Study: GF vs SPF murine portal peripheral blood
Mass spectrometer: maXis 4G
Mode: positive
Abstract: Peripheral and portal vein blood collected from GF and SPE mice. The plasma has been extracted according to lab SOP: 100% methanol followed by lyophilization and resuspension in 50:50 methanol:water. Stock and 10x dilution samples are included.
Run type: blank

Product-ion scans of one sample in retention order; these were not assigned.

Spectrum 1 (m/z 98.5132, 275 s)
[77.010,1];[78.000,26];[82.109,2];[82.999,3];[86.007,2];[87.005,100];[87.115,2];[88.005,4];[88.023,1];[88.952,2];[90.949,2];[95.013,8];[96.010,95];[96.041,1];[97.009,5]

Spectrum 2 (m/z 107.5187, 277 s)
[75.011,19];[77.002,15];[84.017,29];[86.006,46];[87.003,16];[88.929,18];[89.944,22];[90.903,13];[91.043,13];[93.022,100];[95.012,78];[96.012,87];[97.957,12];[102.026,28];[105.029,14]

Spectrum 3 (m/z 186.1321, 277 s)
[75.026,6];[79.022,6];[89.045,7];[95.086,6];[99.062,6];[105.934,7];[107.055,9];[113.966,21];[114.956,15];[116.965,8];[117.937,6];[117.980,8];[127.097,13];[127.977,6];[128.951,15];[132.958,9];[132.969,8];[133.982,5];[141.960,15];[143.922,11];[143.957,7];[144.973,6];[145.106,32];[145.958,10];[146.966,7];[161.975,7];[162.071,6];[163.003,9];[163.116,100];[163.941,16];[164.124,9];[164.985,20];[179.982,6];[181.127,27];[181.949,12];[186.132,10]

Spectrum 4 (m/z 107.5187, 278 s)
[75.013,22];[77.004,17];[78.000,9];[79.943,9];[80.942,6];[82.001,16];[82.998,11];[84.018,42];[84.073,12];[86.007,24];[87.006,80];[88.931,12];[88.953,15];[89.937,7];[90.904,2];[93.023,100];[95.012,17];[96.011,88];[98.015,7];[102.029,20];[104.008,8];[105.031,9]

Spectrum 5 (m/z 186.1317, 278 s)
[75.028,9];[85.993,9];[92.948,10];[95.085,10];[102.951,10];[105.936,20];[112.028,9];[113.962,18];[115.966,25];[116.967,32];[117.981,25];[119.980,9];[123.947,16];[125.101,11];[127.095,26];[127.972,9];[128.952,11];[131.977,12];[132.965,17];[134.975,12];[143.921,18];[143.958,28];[145.106,43];[145.957,10];[146.973,28];[147.975,10];[159.969,19];[162.988,13];[163.116,100];[164.985,45];[165.049,11];[173.044,9];[174.979,10];[181.124,18];[181.952,23];[186.135,19]

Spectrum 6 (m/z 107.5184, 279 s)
[75.011,22];[77.002,19];[81.016,15];[82.983,27];[84.017,36];[84.959,15];[86.006,19];[87.004,27];[88.967,12];[89.944,18];[90.994,16];[93.022,80];[94.965,11];[95.011,15];[96.010,100];[97.958,18];[99.948,10];[104.019,29];[105.965,15];[106.013,15]

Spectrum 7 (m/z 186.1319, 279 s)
[75.027,18];[76.933,11];[89.043,14];[99.065,11];[110.912,13];[114.959,21];[117.979,28];[118.972,11];[127.097,52];[128.957,24];[131.975,14];[132.970,13];[134.976,11];[141.958,20];[143.964,35];[145.103,54];[145.954,17];[146.955,13];[146.974,13];[149.009,18];[152.058,12];[153.070,12];[159.970,10];[161.095,12];[161.973,25];[163.116,100];[163.940,21];[163.966,12];[164.116,25];[164.986,52];[172.991,17];[173.991,12];[179.991,12];[181.124,31];[181.951,17];[186.130,18]

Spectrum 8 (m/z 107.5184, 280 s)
[75.010,19];[77.001,13];[78.001,17];[78.025,5];[79.003,9];[79.056,14];[84.018,14];[86.008,83];[87.006,58];[88.934,14];[88.971,5];[90.950,22];[93.022,100];[95.012,41];[96.011,73];[97.993,12];[99.013,11];[102.026,15]

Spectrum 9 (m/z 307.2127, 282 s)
[98.060,18];[121.014,57];[121.108,17];[127.892,18];[137.011,100];[138.014,16];[149.015,51];[153.002,25];[159.933,17];[161.121,20];[162.927,21];[171.019,21];[172.995,31];[173.099,20];[174.034,17];[196.965,31];[198.961,17];[206.966,18];[212.958,22];[221.107,21];[224.119,30];[238.961,18];[239.108,17];[240.938,20];[245.017,37];[248.000,18];[248.975,18];[249.014,22];[259.991,18];[261.891,16];[262.000,26];[265.026,18];[282.883,20];[291.158,29];[304.900,18];[307.211,61]

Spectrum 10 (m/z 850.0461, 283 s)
[139.008,9];[166.955,8];[172.003,11];[212.917,12];[228.929,8];[239.072,8];[255.071,15];[265.018,11];[278.160,10];[308.133,8];[320.940,11];[358.960,10];[392.947,9];[426.133,9];[450.037,9];[477.661,15];[487.693,12];[506.446,9];[524.960,10];[526.885,9];[540.898,22];[558.002,8];[602.745,9];[610.877,9];[636.685,11];[637.381,10];[643.994,8];[694.784,11];[698.386,11];[703.483,10];[719.877,8];[782.894,10];[807.999,100];[809.004,30];[810.006,12];[850.052,11]

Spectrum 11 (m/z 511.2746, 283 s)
[89.059,82];[133.088,43];[137.091,32];[147.040,27];[150.056,26];[160.056,24];[172.862,27];[193.999,27];[195.083,44];[198.254,24];[205.019,23];[210.122,29];[224.950,42];[233.795,22];[238.970,41];[240.951,38];[242.962,92];[243.168,21];[245.024,23];[254.965,66];[256.980,23];[310.097,23];[325.038,41];[339.055,51];[342.078,39];[348.806,23];[388.173,26];[426.174,35];[429.167,25];[443.160,28];[469.981,24];[491.282,22];[493.258,100];[493.291,62];[494.270,24];[511.274,55]

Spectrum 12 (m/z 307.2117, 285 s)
[86.101,15];[113.965,17];[121.014,38];[123.080,17];[146.983,18];[153.005,27];[156.969,15];[159.069,15];[159.117,21];[171.015,44];[175.975,16];[177.921,15];[178.944,28];[180.995,15];[183.914,18];[196.941,15];[202.873,16];[204.986,15];[208.922,24];[212.144,20];[215.000,24];[223.118,20];[225.031,16];[248.986,17];[261.078,16];[267.038,15];[273.875,15];[281.057,29];[283.049,21];[288.078,17];[290.205,36];[291.073,21];[292.216,19];[294.034,21];[297.075,26];[307.209,100]

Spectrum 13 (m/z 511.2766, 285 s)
[89.063,33];[102.070,35];[133.091,40];[155.100,23];[166.091,30];[168.111,24];[177.115,57];[179.001,20];[188.107,26];[189.051,23];[195.070,21];[199.122,35];[203.021,21];[224.953,21];[235.815,27];[238.968,41];[240.945,35];[242.961,58];[254.966,57];[255.961,29];[256.978,86];[258.968,21];[263.146,21];[267.910,21];[299.143,23];[326.048,23];[339.059,40];[359.083,22];[383.880,23];[404.936,24];[411.162,26];[489.904,21];[493.269,100];[494.263,29];[494.293,23];[495.261,42]

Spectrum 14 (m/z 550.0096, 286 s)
[115.960,49];[183.028,7];[198.080,7];[209.923,7];[236.958,9];[245.944,7];[247.929,17];[260.936,7];[265.982,7];[270.940,7];[286.916,10];[306.377,7];[314.866,9];[319.932,16];[357.193,7];[366.970,7];[391.939,7];[413.022,7];[444.711,7];[458.750,7];[467.037,9];[470.996,12];[480.897,8];[481.030,7];[484.997,7];[496.480,10];[525.999,10];[526.284,11];[526.511,24];[526.989,100];[527.490,38];[527.990,21];[528.487,9];[531.273,10];[533.281,10];[536.861,7]

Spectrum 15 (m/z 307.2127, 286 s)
[84.963,17];[97.067,18];[97.968,18];[111.044,16];[111.115,18];[121.016,41];[137.094,21];[153.006,23];[161.041,17];[164.992,22];[180.936,18];[181.017,18];[184.959,34];[187.993,23];[189.030,18];[198.090,17];[205.030,20];[206.993,26];[208.885,38];[211.971,20];[218.018,18];[223.121,20];[232.958,18];[239.115,26];[241.082,21];[249.991,20];[251.051,17];[252.977,21];[265.912,20];[266.999,29];[276.030,17];[281.053,39];[282.884,28];[285.149,22];[301.032,18];[307.215,100]

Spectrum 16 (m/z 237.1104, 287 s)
[105.032,8];[107.089,9];[113.062,8];[121.102,13];[131.006,9];[138.043,12];[139.112,8];[148.988,11];[149.013,14];[149.933,12];[154.937,14];[156.033,20];[157.014,9];[164.062,9];[164.987,26];[172.950,20];[172.993,13];[173.994,9];[177.008,27];[177.090,29];[180.114,13];[181.128,12];[191.001,11];[196.982,9];[197.039,9];[200.091,10];[206.112,10];[212.996,9];[214.927,11];[215.986,9];[216.099,11];[217.067,9];[219.078,10];[223.921,9];[235.127,9];[237.111,100]

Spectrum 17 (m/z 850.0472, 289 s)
[91.044,10];[125.062,11];[144.957,9];[225.970,11];[242.149,10];[302.790,17];[380.961,10];[401.439,11];[412.890,11];[419.854,11];[436.945,12];[452.961,10];[453.067,10];[496.717,10];[500.523,9];[512.301,11];[556.918,16];[561.748,10];[563.174,10];[576.901,10];[583.968,10];[588.662,10];[627.124,13];[647.960,11];[653.852,11];[674.129,11];[675.980,19];[697.351,10];[725.211,19];[740.850,10];[788.069,10];[808.000,100];[808.991,34];[822.942,10];[824.343,10];[850.036,18]

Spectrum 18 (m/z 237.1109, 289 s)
[99.045,10];[116.988,9];[122.005,9];[131.002,10];[137.058,15];[139.112,10];[146.975,10];[147.012,9];[149.021,16];[152.039,11];[153.958,9];[154.939,11];[155.040,10];[155.966,18];[159.071,9];[163.113,15];[164.985,10];[165.070,9];[166.985,14];[172.984,10];[176.917,10];[177.097,13];[177.144,10];[179.110,18];[188.956,9];[190.998,23];[193.109,10];[195.022,15];[195.967,10];[196.976,10];[213.917,11];[216.056,9];[219.145,16];[220.116,12];[220.146,10];[237.110,100]

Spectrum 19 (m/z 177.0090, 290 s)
[85.028,8];[89.057,6];[97.067,7];[97.970,10];[99.083,10];[112.991,12];[116.965,7];[120.093,7];[121.032,16];[123.080,9];[125.034,8];[125.056,9];[129.067,8];[131.002,100];[131.975,10];[134.041,12];[135.081,7];[135.968,7];[137.107,9];[138.990,17];[143.052,9];[147.093,10];[149.013,40];[150.015,9];[150.060,8];[150.972,7];[151.006,8];[154.979,7];[155.031,9];[155.989,7];[157.068,13];[158.929,8];[166.954,8];[167.025,20];[173.991,7];[177.009,25]

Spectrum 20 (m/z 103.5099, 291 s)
[79.019,42];[87.033,14];[88.025,100];[88.862,11];[88.956,6];[89.969,16];[90.021,31];[91.004,28];[92.001,18];[92.948,9];[93.000,15];[95.049,9];[97.011,15];[97.032,36];[99.027,28];[100.008,27];[102.007,33]

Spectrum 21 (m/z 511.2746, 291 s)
[85.027,18];[113.063,18];[120.079,28];[123.048,22];[125.062,18];[156.992,18];[157.081,19];[164.982,22];[175.030,22];[221.966,18];[224.955,97];[226.954,38];[238.967,45];[240.950,23];[242.958,38];[253.067,22];[254.963,32];[255.958,18];[256.981,41];[266.961,21];[274.989,39];[285.140,19];[325.037,53];[325.118,23];[341.070,53];[341.400,21];[364.427,19];[374.680,19];[411.865,22];[453.001,22];[467.223,18];[469.863,21];[490.945,22];[493.262,100];[495.262,56];[496.274,22]

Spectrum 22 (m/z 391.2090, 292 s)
[83.085,9];[109.102,8];[125.065,10];[125.994,9];[129.055,18];[130.999,15];[136.923,9];[161.073,8];[164.982,9];[166.986,10];[167.110,10];[171.999,8];[176.936,8];[195.020,12];[197.029,8];[199.003,11];[221.856,9];[227.040,8];[250.922,8];[264.907,9];[267.030,9];[276.982,9];[278.896,10];[283.105,9];[285.172,10];[296.051,9];[301.076,9];[317.100,17];[325.162,10];[328.186,10];[338.985,12];[344.949,9];[347.179,15];[365.195,10];[375.007,8];[391.211,100]

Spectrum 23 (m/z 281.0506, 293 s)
[85.065,24];[95.087,19];[97.067,16];[113.060,14];[121.099,14];[131.977,20];[148.938,15];[150.069,22];[151.987,15];[154.060,17];[160.930,34];[186.049,16];[190.964,18];[193.124,16];[199.086,15];[215.010,16];[218.010,15];[219.896,14];[222.126,22];[222.955,24];[224.078,14];[227.033,18];[229.003,20];[229.141,15];[257.004,14];[257.049,18];[259.075,24];[260.068,18];[266.122,17];[271.125,26];[275.056,18];[276.085,15];[277.940,18];[279.157,100];[279.242,16];[281.050,35]

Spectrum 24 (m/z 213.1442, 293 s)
[81.074,14];[84.014,12];[84.960,32];[99.046,33];[111.038,37];[115.079,14];[121.101,12];[123.080,15];[125.989,54];[127.038,18];[129.049,21];[131.048,16];[131.932,77];[137.096,18];[139.114,12];[143.995,17];[147.946,18];[149.941,79];[152.939,14];[162.011,26];[166.062,12];[172.959,34];[172.992,25];[173.056,17];[178.079,14];[179.102,34];[181.124,23];[186.051,12];[190.001,14];[190.983,16];[192.053,12];[195.123,16];[206.994,12];[207.984,20];[208.972,12];[213.142,100]

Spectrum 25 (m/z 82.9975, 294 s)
[78.000,100]

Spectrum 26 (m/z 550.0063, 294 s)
[115.960,66];[123.081,12];[130.980,10];[133.971,55];[146.093,9];[147.976,9];[149.947,11];[165.052,11];[166.028,16];[170.926,10];[182.998,13];[243.238,10];[261.832,11];[270.872,9];[276.933,9];[280.857,9];[295.123,11];[312.211,11];[361.402,10];[431.963,10];[433.936,10];[441.530,10];[452.083,10];[459.463,10];[463.977,10];[470.993,13];[505.486,9];[508.975,10];[521.828,10];[526.500,12];[526.991,100];[527.492,18];[528.000,19];[537.249,9];[538.262,12];[545.952,10]

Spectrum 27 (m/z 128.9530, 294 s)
[82.935,10];[86.016,18];[87.080,15];[88.021,20];[88.910,18];[88.969,16];[89.938,6];[90.950,23];[93.931,11];[99.928,12];[101.057,14];[102.941,12];[105.031,18];[118.911,17];[118.944,18];[120.026,21];[125.036,15];[125.064,26];[128.952,100]

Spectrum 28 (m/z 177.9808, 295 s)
[82.982,14];[85.028,15];[94.902,21];[96.938,13];[97.065,15];[109.105,19];[113.962,15];[116.963,26];[116.989,17];[117.014,15];[117.967,12];[123.121,17];[124.975,14];[125.958,19];[130.967,13];[131.002,38];[132.973,15];[135.928,15];[139.111,17];[139.970,20];[143.085,15];[146.061,21];[149.011,100];[150.980,14];[155.029,16];[158.955,33];[159.103,14];[164.981,39];[164.999,25];[166.081,16];[167.020,17];[172.028,13];[172.983,15];[175.002,16];[175.033,13];[176.041,19]

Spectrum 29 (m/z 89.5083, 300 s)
[78.000,12];[81.939,1];[82.998,4];[86.007,3];[87.005,100];[88.006,1]

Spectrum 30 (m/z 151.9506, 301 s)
[91.058,4];[94.078,3];[97.071,4];[107.084,4];[107.962,100];[107.987,4];[108.916,6];[108.958,5];[108.997,7];[109.066,4];[109.958,7];[110.010,5];[111.973,8];[113.964,3];[125.973,7];[126.987,4];[127.977,4];[128.022,8];[128.932,8];[128.986,3];[129.957,8];[130.021,3];[131.003,6];[132.023,5];[132.928,3];[132.991,4];[133.025,4];[133.971,4];[135.119,4];[137.057,5];[140.042,7];[141.048,6];[141.972,4];[143.950,6];[148.935,4];[151.949,18]

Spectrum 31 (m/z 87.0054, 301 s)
[75.010,12];[77.003,16];[78.000,60];[84.014,23];[85.008,21];[87.004,100]

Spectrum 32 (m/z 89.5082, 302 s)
[78.001,15];[81.939,1];[82.999,3];[86.008,4];[87.006,100];[88.007,2]

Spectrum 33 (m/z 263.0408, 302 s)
[109.103,11];[110.072,9];[123.121,10];[126.030,9];[131.000,12];[133.104,8];[139.005,12];[149.995,14];[150.918,8];[162.003,9];[166.948,19];[170.989,12];[175.976,8];[177.006,10];[178.876,9];[178.947,100];[180.898,9];[186.991,9];[190.952,8];[191.024,16];[194.037,10];[195.999,10];[196.957,48];[197.961,12];[200.101,16];[209.913,9];[218.039,13];[218.998,8];[219.072,10];[222.959,9];[229.852,13];[231.025,9];[235.060,11];[238.036,10];[242.891,12];[260.008,9]

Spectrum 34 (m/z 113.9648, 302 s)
[77.999,2];[81.997,2];[87.008,1];[90.003,1];[90.948,32];[91.002,18];[91.949,1];[92.000,10];[92.023,1];[97.064,1];[100.007,7];[100.944,7];[101.010,1];[102.011,1];[103.013,1];[104.009,3];[108.010,1];[108.959,6];[109.011,1];[111.018,1];[112.026,1];[113.965,100]

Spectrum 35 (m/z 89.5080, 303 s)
[78.000,15];[82.998,3];[86.008,3];[87.005,100];[88.006,1]

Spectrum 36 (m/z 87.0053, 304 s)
[75.010,32];[77.001,11];[78.001,24];[81.939,10];[81.998,10];[87.004,100]

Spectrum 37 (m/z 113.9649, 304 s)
[75.025,1];[78.089,1];[81.996,6];[82.995,3];[87.005,2];[88.935,1];[90.002,1];[90.949,35];[91.003,28];[92.000,11];[93.021,1];[97.973,1];[100.007,8];[100.947,4];[101.007,4];[101.946,1];[103.014,3];[108.959,2];[109.015,3];[113.965,100]

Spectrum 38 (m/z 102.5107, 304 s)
[78.985,2];[79.019,32];[87.983,2];[88.024,100];[89.030,1];[91.002,6];[92.001,4];[97.030,43];[99.007,2];[99.020,2];[100.008,3];[100.036,3]

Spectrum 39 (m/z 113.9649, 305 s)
[81.998,2];[82.997,1];[83.058,1];[87.003,1];[87.995,1];[89.968,1];[90.949,21];[91.002,19];[92.002,3];[97.970,2];[98.008,1];[99.010,2];[99.027,1];[100.009,12];[100.945,6];[101.006,6];[103.013,1];[103.033,1];[104.017,1];[108.958,4];[109.034,1];[110.009,1];[111.969,1];[112.032,2];[113.965,100]

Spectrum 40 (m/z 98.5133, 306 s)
[77.001,1];[78.000,11];[82.999,6];[86.007,4];[87.006,98];[88.006,2];[90.990,1];[96.011,100];[97.010,3]
